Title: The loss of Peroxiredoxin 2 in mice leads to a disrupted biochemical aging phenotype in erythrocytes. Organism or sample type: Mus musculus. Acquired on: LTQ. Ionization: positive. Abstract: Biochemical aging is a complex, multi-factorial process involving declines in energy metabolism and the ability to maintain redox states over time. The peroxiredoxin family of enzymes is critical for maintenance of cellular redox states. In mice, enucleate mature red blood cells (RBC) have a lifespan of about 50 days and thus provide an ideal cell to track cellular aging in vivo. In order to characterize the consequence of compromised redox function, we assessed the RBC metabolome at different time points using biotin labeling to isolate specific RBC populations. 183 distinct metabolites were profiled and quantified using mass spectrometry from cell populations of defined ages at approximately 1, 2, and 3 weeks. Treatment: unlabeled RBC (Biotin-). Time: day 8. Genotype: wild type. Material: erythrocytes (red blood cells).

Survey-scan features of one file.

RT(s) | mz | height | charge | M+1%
311 | 913.6 | 1.5e4 | - | -
312 | 777.4 | 8.6e4 | - | -
312 | 837.0 | 6.4e4 | - | -
312 | 645.1 | 6.2e4 | - | -
312 | 456.2 | 5.8e4 | - | -
312 | 800.6 | 5.2e4 | - | -
312 | 339.9 | 5.0e4 | - | -
312 | 457.3 | 3.9e4 | - | -
312 | 581.5 | 3.5e4 | - | -
312 | 751.5 | 3.1e4 | - | -
312 | 861.8 | 2.6e4 | - | -
312 | 444.1 | 2.5e4 | - | -
312 | 614.3 | 2.0e4 | - | -
312 | 725.2 | 1.8e4 | - | -
312 | 756.5 | 1.8e4 | - | -
312 | 462.5 | 1.7e4 | - | -
312 | 554.2 | 1.5e4 | - | -
312 | 836.4 | 8.2e4 | - | -
312 | 838.2 | 7.9e4 | - | -
312 | 663.6 | 7.7e4 | - | -
312 | 339.2 | 7.5e4 | - | -
312 | 779.6 | 6.4e4 | 1 | 51
312 | 644.4 | 5.0e4 | - | -
312 | 808.5 | 4.5e4 | - | -
312 | 466.1 | 3.9e4 | - | -
312 | 770.6 | 3.8e4 | - | -
312 | 463.5 | 3.4e4 | - | -
312 | 787.3 | 3.0e4 | - | -
312 | 640.5 | 2.5e4 | - | -
312 | 860.5 | 2.5e4 | - | -
312 | 738.4 | 1.9e4 | - | -
312 | 757.3 | 1.6e4 | - | -
312 | 892.7 | 1.4e4 | - | -
312 | 876.1 | 1.3e4 | - | -
312 | 306.4 | 1.3e4 | - | -
313 | 825.8 | 8.5e4 | - | -
313 | 826.8 | 8.4e4 | 1 | 80
313 | 790.5 | 5.1e4 | - | -
313 | 791.6 | 4.5e4 | - | -
313 | 467.1 | 3.6e4 | - | -
